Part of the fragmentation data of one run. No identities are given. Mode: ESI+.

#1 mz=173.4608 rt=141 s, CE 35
m/z 50.4008[1140] | 57.3134[1234] | 67.3040[1157] | 67.8481[1160] | 73.7868[1360] | 76.3618[1420] | 109.6585[1140] | 112.9821[1270] | 135.3042[1209] | 173.4645[10000]

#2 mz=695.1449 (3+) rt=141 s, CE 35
m/z 173.4535[1766] | 173.4626[7720] | 175.0957[1115] | 177.1112[10000] | 199.1241[1060] | 221.1375[4014] | 221.6393[1644] | 243.1496[947] | 261.3834[939] | 265.1635[1229] | 283.1741[933] | 333.7806[891] | 341.3391[1266] | 353.2153[1951] | 355.7920[873] | 356.2920[989] | 373.3817[872] | 376.9709[977] | 606.3121[928] | 679.4086[4443] | 776.6967[876] | 861.1938[1010] | 903.1280[1326] | 924.6353[1301] | 1058.8909[1061] | 1317.0797[925] | 1346.9828[1135] | 1354.0735[986]

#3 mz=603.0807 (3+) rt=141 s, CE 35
m/z 146.2832[3367] | 147.3486[5132] | 147.3574[6885] | 147.3662[6860] | 147.3751[5449] | 158.7502[2891] | 173.4598[10000] | 177.1121[5327] | 185.5870[3010] | 228.7106[4141] | 289.7974[4204] | 370.2710[3616] | 494.1872[4128] | 740.4700[4202] | 965.7552[4275] | 1018.5634[4565] | 1570.4014[4490] | 1597.9020[4011] | 1692.3107[4436]

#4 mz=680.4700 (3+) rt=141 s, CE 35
m/z 157.3095[633] | 157.9967[654] | 172.7845[662] | 173.4614[10000] | 177.1111[1948] | 183.3145[736] | 189.2375[760] | 221.1373[1399] | 229.6504[1136] | 234.6722[795] | 236.7866[822] | 243.1484[920] | 243.5140[753] | 309.1893[820] | 341.3400[896] | 386.1111[744] | 387.9180[825] | 466.3625[752] | 699.5545[900] | 1030.0236[1037] | 1030.1503[992]

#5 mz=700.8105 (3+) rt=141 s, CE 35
m/z 157.7778[1193] | 173.4561[10000] | 173.4660[6948] | 177.1112[7295] | 177.7280[1247] | 189.6454[1268] | 221.1377[4121] | 221.4752[1273] | 229.6504[1975] | 247.4913[1283] | 254.8450[1381] | 258.1848[1681] | 277.9376[1290] | 283.6044[1782] | 308.5721[1400] | 341.7740[1626] | 355.1818[1547] | 359.9869[1479] | 631.9935[1548] | 683.5248[4377] | 954.1460[1931] | 971.4859[1603] | 982.8683[1652] | 1404.5507[1650] | 1420.3458[1624] | 1474.5693[2347] | 1642.3436[1727] | 1916.7921[2898]

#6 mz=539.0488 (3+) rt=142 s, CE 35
m/z 136.0103[2690] | 138.2131[3425] | 142.9515[3049] | 146.7578[2874] | 147.3390[3105] | 147.3476[5576] | 147.3577[7720] | 147.3659[5386] | 147.3755[3933] | 147.3851[3865] | 147.4280[3069] | 147.9418[2834] | 148.4413[2756] | 155.0181[3418] | 163.8522[3054] | 164.3280[3291] | 173.4576[5288] | 173.4645[4971] | 177.1111[10000] | 198.5714[3242] | 221.1370[5601] | 238.2098[3899] | 295.8776[3616] | 308.7920[4172] | 428.1612[4287] | 514.1821[4871]

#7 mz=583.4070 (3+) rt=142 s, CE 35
m/z 147.5351[1011] | 149.5544[867] | 153.6278[878] | 155.0980[1107] | 171.4731[1074] | 173.4508[2424] | 173.4575[10000] | 173.4660[4507] | 173.4723[1632] | 177.1111[4158] | 221.1371[2272] | 228.0394[1125] | 353.2136[1210] | 422.0901[1368] | 429.1677[1271] | 538.5390[1846] | 543.3588[1140] | 574.9950[1227] | 657.3371[1218] | 1149.3837[1246] | 1208.9156[1443] | 1286.1498[1525]

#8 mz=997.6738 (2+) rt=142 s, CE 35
m/z 160.8123[1465] | 168.7919[1718] | 173.4578[6816] | 177.1115[2294] | 182.8822[1899] | 185.9028[1519] | 203.1269[2312] | 218.1701[1964] | 293.3129[2007] | 294.4917[2227] | 320.3888[2323] | 358.3416[1929] | 878.6093[2280] | 999.1743[10000] | 1297.3091[2167] | 1932.4653[2401]

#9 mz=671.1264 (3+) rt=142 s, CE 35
m/z 162.6787[905] | 162.9918[848] | 173.4533[2095] | 173.4623[10000] | 175.0957[991] | 177.1114[5757] | 199.1244[3315] | 207.6365[995] | 221.1373[5400] | 289.9415[1077] | 313.3098[1603] | 430.6475[1198] | 470.8071[1172] | 715.5811[1318] | 747.1992[1167] | 784.4838[1642] | 1565.1832[1357] | 1630.5879[1204]

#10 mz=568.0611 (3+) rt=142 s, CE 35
m/z 152.5149[1174] | 173.4539[4287] | 173.4641[10000] | 175.6603[1182] | 177.1113[4060] | 184.0645[1224] | 195.5776[1301] | 199.2862[1300] | 204.4687[1263] | 221.1390[1384] | 237.6952[1387] | 280.8905[1599] | 374.0602[1536] | 473.4591[1241] | 551.4486[4233] | 652.4070[1520] | 743.1710[1403] | 961.6133[1622] | 995.7263[1552] | 1488.3608[1805]

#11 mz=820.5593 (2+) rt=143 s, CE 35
m/z 143.8091[878] | 145.8304[1143] | 161.1073[1055] | 173.4564[10000] | 173.4659[7026] | 181.7826[945] | 183.3933[1202] | 205.5012[1046] | 212.1050[1086] | 217.4220[1243] | 229.2792[1151] | 250.1029[1199] | 274.1464[1482] | 356.1899[1414] | 402.6933[1453] | 482.6612[1242] | 568.9440[1438] | 1032.4210[1676] | 1076.9314[1471]

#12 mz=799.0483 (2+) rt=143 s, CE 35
m/z 133.0852[10000] | 147.3366[4290] | 147.3449[4556] | 147.3546[5356] | 147.3634[7466] | 147.3727[3967] | 147.3812[4045] | 173.4583[7192] | 177.1113[4211] | 188.9618[3220] | 230.0179[3689] | 326.2741[3870] | 359.2909[3667] | 367.4651[3984] | 390.6179[3818] | 529.5612[4346] | 1391.8680[4172]

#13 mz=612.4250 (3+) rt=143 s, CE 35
m/z 150.3738[754] | 173.4580[10000] | 173.4665[2472] | 177.1111[4768] | 207.6373[1366] | 208.6376[861] | 221.1372[1906] | 229.7758[903] | 243.1510[1295] | 357.3351[1492] | 359.1260[989] | 361.6136[953] | 504.8307[1113] | 511.9301[986] | 560.9213[1030] | 595.4771[1261] | 965.7067[1050] | 1105.0458[1052] | 1424.2271[1126] | 1615.6296[1010] | 1705.0464[1165]

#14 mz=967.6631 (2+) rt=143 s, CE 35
m/z 173.4545[3186] | 173.4634[10000] | 177.1117[2749] | 197.9565[1296] | 223.1172[1102] | 522.2965[1619] | 879.3752[1594] | 967.6584[7109] | 1011.7356[1495]

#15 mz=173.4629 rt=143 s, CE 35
m/z 53.2374[3501] | 54.3405[3794] | 56.7871[3354] | 67.4662[3357] | 72.6309[3799] | 73.8567[3469] | 86.2931[3352] | 104.6139[3428] | 108.7169[3511] | 147.3380[4436] | 147.3486[3333] | 147.3575[10000] | 147.3678[6406] | 147.3757[4604] | 163.4320[3452] | 173.4608[8130]

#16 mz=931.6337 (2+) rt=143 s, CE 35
m/z 160.0104[574] | 173.4593[10000] | 177.1114[889] | 229.5114[634] | 238.1434[630] | 250.5522[584] | 284.7104[581] | 348.9476[605] | 375.9743[638] | 814.2990[651] | 821.2028[626] | 931.6328[3108] | 1256.2568[686] | 1311.6921[795]

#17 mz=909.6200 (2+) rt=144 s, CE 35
m/z 172.4947[497] | 173.4589[10000] | 174.3022[603] | 177.1122[703] | 177.6967[579] | 179.4952[588] | 184.4429[569] | 187.5364[596] | 198.2054[553] | 273.1928[612] | 750.5667[697] | 757.6348[826] | 872.9725[887] | 920.1481[756] | 1347.1235[901] | 1628.5045[859]

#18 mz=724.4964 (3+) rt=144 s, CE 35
m/z 161.1164[1941] | 173.4552[4604] | 173.4647[8306] | 177.1112[10000] | 199.1246[3389] | 207.6372[3132] | 221.1375[4688] | 251.6634[2445] | 265.1634[2203] | 273.6763[1675] | 309.1899[1819] | 341.3410[3198] | 353.2161[1615] | 355.7917[2021] | 385.3662[2720] | 717.0041[3801] | 726.0202[2017] | 831.1450[1537] | 872.5379[2264] | 946.1450[1959] | 960.5938[2537] | 968.6650[1450] | 969.1679[1725] | 992.7498[1407] | 1048.6415[2095] | 1124.8171[2198] | 1168.8450[1681] | 1256.8926[1699]

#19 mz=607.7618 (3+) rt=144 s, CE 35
m/z 158.1866[789] | 173.4573[10000] | 173.4670[3330] | 175.0956[922] | 176.7755[854] | 177.1114[3049] | 199.1250[1429] | 221.1379[1242] | 334.2398[1250] | 340.2707[971] | 426.2307[1113] | 591.3552[1810]

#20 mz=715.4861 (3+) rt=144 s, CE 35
m/z 173.4641[3828] | 177.1113[10000] | 177.6138[2008] | 199.1241[2883] | 216.4622[2021] | 221.1375[8188] | 265.1639[2878] | 283.1735[2529] | 311.2497[2294] | 313.3064[2822] | 319.7625[2783] | 341.7744[2209] | 357.3366[2432] | 363.7890[2111] | 427.2042[2454] | 439.5992[2039] | 502.6653[2142] | 709.8088[4045] | 715.4871[2798] | 779.5533[2197] | 930.0739[2069] | 945.3632[2222] | 947.4491[2228] | 953.6451[2527] | 1618.1462[2063] | 1916.7816[4243] | 1917.0938[2230] | 1948.8075[2649]

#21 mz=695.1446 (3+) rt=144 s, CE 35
m/z 166.2968[999] | 173.4547[3567] | 173.4641[10000] | 173.7747[1187] | 177.1113[7324] | 184.3070[1199] | 188.1253[1081] | 188.7468[1243] | 199.1245[1827] | 221.1372[5225] | 229.6502[1552] | 237.1859[1027] | 243.1505[2024] | 251.6643[2123] | 260.1939[1091] | 268.3953[1387] | 309.1903[1832] | 341.3394[3398] | 385.3665[2269] | 415.0016[1516] | 418.8266[1335] | 565.9718[1365] | 689.8007[2544] | 695.1467[1787] | 880.1114[1505] | 1047.8322[1389] | 1125.8160[1755] | 1168.8352[1614]

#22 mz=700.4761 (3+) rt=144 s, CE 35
m/z 173.4602[10000] | 177.1112[3442] | 199.1242[894] | 221.1375[2139] | 229.6507[646] | 265.1634[630] | 309.1891[745] | 313.3087[1615] | 346.3788[547] | 357.3345[756] | 372.6369[641] | 402.5281[549] | 551.3713[586] | 683.5295[1282] | 812.4067[688] | 841.5147[677] | 874.8211[619] | 912.7209[616] | 929.5771[693] | 1413.1307[777] | 1582.3420[691]

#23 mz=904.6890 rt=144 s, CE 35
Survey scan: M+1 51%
m/z 98.9057[2625] | 102.9451[2734] | 132.9189[3013] | 133.0853[5620] | 152.0505[3159] | 202.9052[3252] | 212.1870[3760] | 255.2502[4075] | 277.1870[4163] | 298.3161[4409] | 366.1528[4482] | 520.1589[5195] | 594.2079[5093] | 649.9375[4287] | 845.7469[5156] | 888.6704[10000]

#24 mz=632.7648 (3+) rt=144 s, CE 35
m/z 163.7183[3848] | 173.4592[10000] | 182.5418[3896] | 194.6190[4500] | 221.1372[4973] | 255.8932[5156] | 265.1644[5586] | 271.6964[4421] | 310.0991[4368] | 466.5008[5864] | 746.7200[4873] | 1588.9867[5454] | 1755.2455[6362] | 1826.2329[5444]

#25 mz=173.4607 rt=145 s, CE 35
m/z 52.8688[1510] | 54.2219[1584] | 74.1667[1638] | 74.8256[1500] | 78.5033[1674] | 84.0821[1573] | 86.1546[1676] | 100.7548[1373] | 104.5186[1543] | 120.5582[1632] | 163.1679[1895] | 173.4576[10000]

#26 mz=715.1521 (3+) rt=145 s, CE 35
m/z 173.4590[5854] | 176.8793[2561] | 177.1113[10000] | 185.4096[2524] | 198.7028[2795] | 199.1246[4338] | 221.1375[8979] | 221.6382[3315] | 226.6367[2456] | 260.5116[2810] | 306.2857[2859] | 313.3088[4626] | 341.7743[4849] | 358.3240[2949] | 385.1070[3296] | 432.9273[3140] | 699.4085[5610] | 954.6379[3721]

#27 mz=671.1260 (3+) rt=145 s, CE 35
m/z 160.6132[1484] | 173.4558[9111] | 173.4650[10000] | 177.1110[2275] | 179.5509[1407] | 221.1374[3882] | 253.2094[1598] | 254.9868[1652] | 277.8258[1688] | 281.2370[1487] | 320.8978[1736] | 380.8222[1705] | 468.9883[1700] | 599.6215[1759] | 759.2996[1957] | 815.3954[1841] | 1247.2424[1953] | 1408.6642[2271] | 1804.3555[2500] | 1886.2305[1873]

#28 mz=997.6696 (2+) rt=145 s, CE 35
m/z 168.3705[683] | 173.4609[10000] | 177.1113[4269] | 181.3770[781] | 188.8662[806] | 210.6348[846] | 221.1375[1998] | 243.7450[896] | 270.3127[906] | 285.9488[1032] | 294.4027[892] | 379.7753[971] | 394.2603[960] | 448.8616[1002] | 520.7826[1069] | 982.4057[1076] | 997.6815[7254] | 1125.3792[1120]

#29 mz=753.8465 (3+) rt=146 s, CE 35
m/z 159.3511[834] | 173.4604[10000] | 177.1113[8350] | 187.1439[933] | 192.2366[909] | 199.1241[1715] | 221.1375[4236] | 221.6394[1039] | 227.7144[1047] | 227.8839[948] | 229.6489[921] | 283.1732[1561] | 341.3406[1176] | 385.3690[1201] | 753.8470[1305] | 990.1725[1331] | 1034.2056[1124] | 1219.8901[1187]

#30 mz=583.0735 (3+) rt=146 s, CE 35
m/z 164.0185[1866] | 169.7592[1729] | 173.4559[10000] | 173.4657[9180] | 177.1114[4558] | 179.1627[1830] | 276.6451[1975] | 294.7271[2162] | 395.9480[2118] | 502.4124[2291] | 838.2784[2196] | 1228.4509[2330]

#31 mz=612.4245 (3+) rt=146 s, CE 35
m/z 166.3602[1544] | 173.4570[10000] | 173.4664[4370] | 177.1111[2881] | 194.5822[1170] | 197.5356[1254] | 199.1242[1801] | 221.1364[2336] | 226.1724[1915] | 248.5602[1384] | 267.0568[1637] | 313.3081[1550] | 484.8614[1544] | 595.3463[1611] | 595.4731[6182] | 643.8433[1429] | 701.0753[1639] | 1362.1045[1660]

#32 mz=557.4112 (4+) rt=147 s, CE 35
m/z 158.8800[2637] | 173.4611[6572] | 177.1111[6626] | 221.1380[3230] | 227.0518[3557] | 268.2147[3208] | 307.2045[3508] | 377.8481[2920] | 388.3559[3877] | 391.9433[3259] | 440.8023[3931] | 559.5131[10000] | 606.4161[3826] | 665.0375[3813] | 1277.6086[3662]

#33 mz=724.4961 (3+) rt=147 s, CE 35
m/z 173.4549[2935] | 173.4644[6338] | 175.0956[1592] | 177.1113[10000] | 199.1244[3010] | 221.1375[4771] | 243.1510[1750] | 265.1627[1920] | 270.8377[1116] | 283.1740[1644] | 341.3405[2737] | 353.2172[1704] | 355.7908[1605] | 377.8058[962] | 385.3672[2437] | 397.2422[1686] | 483.0046[961] | 718.8147[1130] | 724.5048[1382] | 820.0006[1051] | 828.5092[1235] | 924.1344[1350] | 946.1520[1459] | 1004.6166[1049] | 1037.7664[1127] | 1048.6396[1387] | 1080.7872[984] | 1212.8689[1245]

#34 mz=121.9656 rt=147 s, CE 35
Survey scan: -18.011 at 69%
m/z 73.0765[8545] | 79.9910[9752] | 94.0645[10000] | 114.1037[8413]

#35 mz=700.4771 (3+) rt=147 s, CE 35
m/z 173.4578[10000] | 173.4669[2083] | 177.1112[8691] | 188.5792[1014] | 199.1244[2876] | 221.1373[5205] | 227.6438[933] | 229.6505[1034] | 243.1509[1730] | 265.1637[1217] | 309.1912[1289] | 313.3093[1565] | 341.7756[1328] | 357.3356[1389] | 557.3558[1015] | 683.5251[2402] | 732.9318[1322] | 801.0625[1230] | 816.1043[1049] | 1106.2830[1218] | 1143.5940[1042] | 1536.6503[1548] | 1916.7301[1893]

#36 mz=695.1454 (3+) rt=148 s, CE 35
m/z 167.9811[1351] | 173.4559[10000] | 173.4656[8618] | 177.1111[5981] | 179.1258[1204] | 187.7021[1577] | 199.1250[1287] | 203.5854[1310] | 213.7668[1401] | 221.1366[3315] | 239.3296[1320] | 332.0973[1396] | 333.7764[1412] | 352.9702[1392] | 353.2170[2173] | 457.7003[1423] | 697.0681[1390] | 753.9699[2065] | 1020.4916[1760] | 1196.8463[1559] | 1647.0416[1669]

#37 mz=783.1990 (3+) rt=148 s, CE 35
m/z 173.4550[5728] | 173.4646[10000] | 177.1113[3914] | 199.1242[3645] | 209.9673[1418] | 221.1380[3762] | 229.6502[1317] | 251.6637[2678] | 283.1743[1729] | 295.0526[1912] | 307.5308[1520] | 359.1827[1599] | 453.7521[1611] | 506.6459[1656] | 613.4528[1556] | 729.9655[1743] | 783.1925[3040] | 1407.9246[1780] | 1754.9828[2083]

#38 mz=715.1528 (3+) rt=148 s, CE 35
m/z 161.1164[1548] | 170.1196[1334] | 173.4630[2454] | 177.1112[10000] | 199.1245[3748] | 207.6379[1326] | 221.1373[6431] | 229.6504[1403] | 236.2876[1354] | 265.1642[1573] | 273.6776[1533] | 309.1898[1727] | 313.3100[2529] | 327.8219[1384] | 353.2155[3464] | 357.3346[1808] | 658.6826[1587] | 660.8363[1323] | 683.5445[1281] | 709.8068[2781] | 872.5394[1610] | 886.8326[1453] | 954.1464[2465] | 997.6624[1754] | 1005.6201[1410] | 1092.6648[1483] | 1272.8962[1693] | 1916.7297[2441]

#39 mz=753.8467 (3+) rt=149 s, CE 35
m/z 161.1156[1008] | 170.8570[916] | 173.4570[10000] | 173.4666[4187] | 177.1113[8110] | 191.0375[1077] | 193.4912[899] | 194.1387[948] | 199.1242[3000] | 202.6854[1143] | 221.1375[3547] | 243.1506[1864] | 245.1381[1001] | 285.5164[1183] | 285.8640[1057] | 341.3412[1510] | 399.2100[1229] | 558.0769[1263] | 639.3323[1033] | 753.8469[1343] | 888.5488[1219] | 904.2368[1233] | 1092.6649[1284] | 1447.1272[1181]

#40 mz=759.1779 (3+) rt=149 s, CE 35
m/z 161.4932[743] | 162.3592[688] | 173.4542[1584] | 173.4634[10000] | 177.1109[1893] | 184.4339[764] | 221.1377[1136] | 264.8797[1044] | 294.6684[848] | 357.3339[1172] | 573.9341[1057] | 574.9470[1194] | 604.9517[933] | 897.9910[997] | 1981.6245[1076]

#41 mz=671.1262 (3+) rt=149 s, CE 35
m/z 166.2536[959] | 173.4586[10000] | 177.1111[1913] | 204.0518[900] | 208.2077[814] | 221.1375[1359] | 226.0515[901] | 265.1637[1058] | 307.9386[892] | 360.1162[1075] | 392.7296[1094] | 406.8313[1180] | 436.7821[1054] | 908.6343[1032] | 1457.4579[1301] | 1755.2264[1179] | 1916.4697[1301]

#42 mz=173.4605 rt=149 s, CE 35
m/z 67.3922[9345] | 68.0191[8753] | 69.7911[8659] | 73.5483[8878] | 77.7062[10000] | 79.2155[8433] | 80.7601[7443] | 84.5951[8223] | 92.0638[7950] | 97.3516[8878] | 156.7703[9517] | 165.8461[8083]

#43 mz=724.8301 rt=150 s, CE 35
m/z 85.1010[960] | 87.0442[5239] | 89.0598[10000] | 117.0913[1224] | 133.0862[6372] | 166.1931[795] | 177.1125[2629] | 187.9881[965] | 199.1251[1382] | 203.1944[908] | 221.1388[2462]

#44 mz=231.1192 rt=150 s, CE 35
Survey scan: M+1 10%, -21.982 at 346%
m/z 139.8319[865] | 141.1606[859] | 197.7968[833] | 213.8777[1030] | 231.1194[10000]

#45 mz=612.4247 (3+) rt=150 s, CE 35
m/z 147.3386[3185] | 147.3464[2699] | 147.3550[6771] | 147.3637[7013] | 147.3720[5656] | 147.3795[3535] | 150.9543[2920] | 172.6647[2884] | 173.4611[7974] | 177.1113[4388] | 181.4566[2704] | 187.9566[3111] | 189.3081[2987] | 199.1244[4429] | 277.1964[3578] | 278.3303[2910] | 289.3927[3332] | 392.5396[4067] | 482.2279[3396] | 530.0181[3789] | 595.3499[3509] | 595.4732[10000] | 707.1244[3643] | 1207.1853[3733] | 1575.3333[4010] | 1761.4286[3810]

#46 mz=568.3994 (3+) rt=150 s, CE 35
m/z 141.7948[1428] | 158.9684[1410] | 173.2068[1555] | 173.4561[10000] | 173.4659[8481] | 177.1110[6514] | 182.3276[2002] | 187.8792[1674] | 197.5714[1549] | 221.1374[2874] | 283.4273[1907] | 353.2156[2175] | 429.1548[2074] | 551.4495[6665] | 576.3189[2126] | 933.7850[2179] | 1261.1255[2064]

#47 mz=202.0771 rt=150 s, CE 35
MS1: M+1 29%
m/z 58.9977[298] | 96.0771[294] | 102.0908[400] | 202.0768[10000]

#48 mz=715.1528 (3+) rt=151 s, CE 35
m/z 162.1442[637] | 173.4595[10000] | 176.5705[611] | 177.1114[1209] | 199.1244[1287] | 822.2147[760] | 940.7940[749] | 1057.9370[781]

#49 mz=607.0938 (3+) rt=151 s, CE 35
m/z 151.2932[643] | 170.7648[753] | 173.4585[10000] | 175.0960[707] | 177.1113[2603] | 187.3629[719] | 221.1368[1708] | 233.3661[826] | 311.3642[729] | 345.4835[878] | 357.4274[721] | 391.2740[771] | 396.6041[719] | 591.3585[1768] | 703.2460[789] | 952.1769[1022] | 1230.5947[972] | 1718.1511[908]

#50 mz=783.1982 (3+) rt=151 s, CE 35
m/z 173.4574[10000] | 173.4644[6335] | 174.1348[4929] | 174.2431[4223] | 175.1878[4943] | 177.1114[9435] | 206.8649[6123] | 289.9494[6093] | 322.4629[6318] | 487.1854[6147] | 487.7040[5841] | 515.0120[7371] | 816.3594[6221] | 859.5375[7263] | 1248.0991[7465] | 1788.6823[6880]

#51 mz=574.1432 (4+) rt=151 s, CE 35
m/z 163.4853[854] | 173.4610[10000] | 177.1114[1332] | 179.8237[746] | 247.2346[865] | 700.0001[1237] | 773.4965[939] | 1012.7928[1181]

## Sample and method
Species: Homo sapiens
MS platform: Obitrap ID-X Tribrid
Sample: clinical group: deceased body donor; decomposition stage: Skeletonised; material: tibial bone; method: HILIC, positive ESI, metabolomics; time: 219 days post-mortem
Data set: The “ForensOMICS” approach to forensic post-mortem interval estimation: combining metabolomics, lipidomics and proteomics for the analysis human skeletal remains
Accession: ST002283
